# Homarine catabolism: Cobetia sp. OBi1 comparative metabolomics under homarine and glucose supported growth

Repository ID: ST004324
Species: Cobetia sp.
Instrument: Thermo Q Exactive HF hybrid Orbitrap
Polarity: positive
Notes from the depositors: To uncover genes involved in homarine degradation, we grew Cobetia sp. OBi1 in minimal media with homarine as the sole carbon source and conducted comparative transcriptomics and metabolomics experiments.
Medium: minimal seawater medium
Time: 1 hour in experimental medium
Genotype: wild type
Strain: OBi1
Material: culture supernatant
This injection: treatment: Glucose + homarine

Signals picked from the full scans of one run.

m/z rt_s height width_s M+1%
78.113 544 2.8e4 15 -
189.114 544 2.3e4 39 -
460.270 544 2.2e4 25 -
127.123 544 2.2e4 11 -
140.071 544 1.9e4 21 -
310.311 546 1.7e4 11 -
195.121 547 7.2e4 18 -
242.223 547 3.5e4 61 -
221.017 547 2.2e4 20 -
316.285 547 1.6e4 6 -
207.124 547 1.6e4 12 -
105.034 548 1.7e4 12 -
173.092 549 8.7e4 16 -
141.955 549 2.0e4 9 -
358.131 549 1.9e4 9 -
120.066 549 1.8e4 12 -
159.113 550 1.9e4 12 -
340.349 550 1.8e4 23 -
129.139 550 2.3e4 15 -
126.055 550 2.2e4 24 -
266.101 550 1.9e4 14 -
92.071 550 1.8e4 21 -
288.944 550 1.7e4 13 -
106.053 551 3.7e4 7 -
126.078 551 2.4e4 20 -
140.107 551 1.9e4 21 -
380.054 551 1.9e4 9 -
124.041 552 3.9e4 6 -
371.093 552 2.0e4 17 -
128.107 552 1.9e4 25 -
511.070 552 1.9e4 8 -
202.108 553 1.2e5 17 -
218.139 553 1.1e5 13 -
146.081 553 2.4e4 16 -
474.894 553 2.2e4 49 -
235.081 554 3.8e4 83 -
168.066 554 2.2e4 13 -
352.260 554 2.0e4 32 -
128.071 555 1.8e4 17 -
209.154 555 1.7e4 10 -
158.166 556 3.5e4 93 -
166.050 557 2.8e4 7 -
167.093 557 2.3e4 19 -
140.038 557 2.0e4 16 -
174.113 557 1.7e4 10 -
334.311 557 1.7e4 9 -
416.374 557 1.6e4 9 -
106.053 558 3.9e4 8 -
240.104 558 3.3e4 8 -
146.093 558 2.2e4 16 -
149.060 558 1.8e4 24 -
302.103 558 1.7e4 9 -
261.121 559 5.6e4 152 -
166.065 559 2.6e4 49 -
312.196 559 2.0e4 17 -
286.249 559 1.7e4 16 -
304.176 559 1.6e4 7 -
75.101 560 1.4e5 177 -
69.046 560 8.1e4 16 -
144.139 560 5.0e4 74 -
123.056 560 4.8e4 18 -
277.083 560 4.6e4 34 -
86.097 560 4.3e4 18 -
106.066 560 4.0e4 12 -
217.089 560 3.6e4 46 -
148.112 560 2.7e4 19 -
105.069 560 2.2e4 8 -
124.042 560 2.1e4 9 -
399.347 560 1.8e4 5 -
262.092 561 1.3e5 174 -
127.073 561 9.5e4 31 -
96.056 561 8.4e4 10 -
75.056 561 7.6e4 118 -
120.056 561 7.1e4 12 -
85.052 561 5.3e4 7 -
97.052 561 4.1e4 12 -
119.061 561 3.1e4 40 -
84.081 561 3.0e4 21 -
140.144 561 2.9e4 27 -
129.139 561 2.7e4 7 -
120.081 561 2.4e4 6 -
251.985 561 2.1e4 15 -
247.166 561 2.1e4 11 -
136.076 561 1.9e4 14 -
60.058 562 1.4e5 58 -
101.072 562 1.1e5 259 -
97.040 562 9.3e4 12 -
113.046 562 4.5e4 21 -
60.067 562 4.4e4 7 -
159.023 562 3.9e4 8 -
115.051 562 3.8e4 20 -
140.057 562 3.7e4 159 -
198.124 562 2.9e4 37 -
138.103 562 2.7e4 8 -
182.048 562 2.5e4 36 -
128.057 562 2.1e4 15 -
220.170 562 2.0e4 32 -
168.077 562 1.9e4 10 -
78.956 562 1.7e4 9 -
153.091 562 1.6e4 8 -
98.061 563 5.1e4 14 -
416.217 563 3.3e4 16 -
343.155 563 3.2e4 35 -
136.087 563 3.1e4 139 -
437.044 563 2.3e4 19 -
119.069 563 1.3e5 45 -
105.045 563 6.8e4 61 -
195.088 563 2.8e4 21 -
156.139 563 2.5e4 9 -
273.127 563 2.4e4 63 -
218.937 563 2.2e4 11 -
141.066 563 2.2e4 23 -
212.075 564 1.2e5 24 -
236.074 564 4.3e4 84 -
229.200 564 4.0e4 41 -
163.098 564 3.4e4 49 -
136.062 564 3.1e4 15 -
85.040 564 2.9e4 6 -
217.108 564 2.9e4 31 -
108.045 564 2.8e4 24 -
108.056 564 2.7e4 7 -
134.081 564 2.4e4 11 -
199.054 564 1.7e4 14 -
112.051 565 5.9e4 25 -
279.060 565 5.4e4 55 -
141.139 565 3.8e4 23 -
216.095 565 3.1e4 32 -
151.087 565 2.8e4 14 -
126.103 565 2.7e4 34 -
282.031 565 2.5e4 9 -
167.107 565 2.0e4 13 -
259.148 566 7.3e4 141 -
94.046 566 5.3e4 82 -
219.048 566 3.3e4 13 -
72.045 566 2.7e4 15 -
164.137 566 2.6e4 30 -
165.067 566 2.6e4 9 -
335.979 566 2.2e4 8 -
250.052 567 1.4e5 106 -
219.134 567 6.3e4 11 -
412.110 567 3.6e4 14 -
140.071 567 2.8e4 46 -
536.166 567 2.7e4 13 -
375.157 567 2.5e4 36 -
117.103 567 2.5e4 88 -
124.031 567 2.2e4 8 -
201.135 568 1.1e5 16 -
167.155 568 8.6e4 166 -
142.638 568 5.9e4 13 -
157.170 568 5.2e4 44 -
143.527 568 4.6e4 12 -
233.112 568 4.5e4 30 -
138.067 568 4.2e4 19 -
91.042 568 4.1e4 17 -
270.149 568 4.0e4 42 -
135.077 568 3.3e4 27 -
411.990 568 3.1e4 55 -
185.092 568 3.0e4 18 -
127.062 568 2.9e4 47 -
225.074 568 2.9e4 10 -
126.055 568 2.8e4 29 -
147.040 568 2.4e4 7 -
213.094 568 2.4e4 29 -
189.114 568 2.4e4 19 -
135.067 568 2.1e4 12 -
68.050 569 5.2e4 18 -
178.058 569 3.8e4 163 -
227.370 569 3.5e4 25 -
451.116 570 1.5e5 14 -
129.041 570 4.6e4 16 -
98.084 570 2.9e4 11 -
245.021 570 2.9e4 11 -
227.212 570 2.3e4 42 -
71.050 570 2.2e4 24 -
123.081 570 2.1e4 10 -
680.481 571 3.3e4 13 -
99.092 571 2.6e4 33 -
97.065 571 2.4e4 31 -
174.011 572 1.0e5 17 -
203.103 572 9.3e4 17 -
263.084 572 7.5e4 144 -
171.074 572 6.0e4 15 -
223.039 572 5.7e4 13 -
124.076 572 3.7e4 25 -
145.082 572 2.5e4 8 -
259.087 572 2.0e4 4 -
152.029 573 1.4e5 16 -
77.039 573 3.3e4 41 -
390.128 573 2.7e4 10 -
164.971 573 2.6e4 24 -
314.147 573 2.4e4 57 -
244.264 573 2.4e4 25 -
263.092 573 2.0e4 20 -
232.120 574 1.1e5 42 -
102.056 574 4.3e4 26 -
272.143 574 4.1e4 25 -
420.333 574 3.3e4 38 -
436.343 574 2.2e4 55 -
153.066 574 2.1e4 5 -
217.089 574 3.9e4 17 -
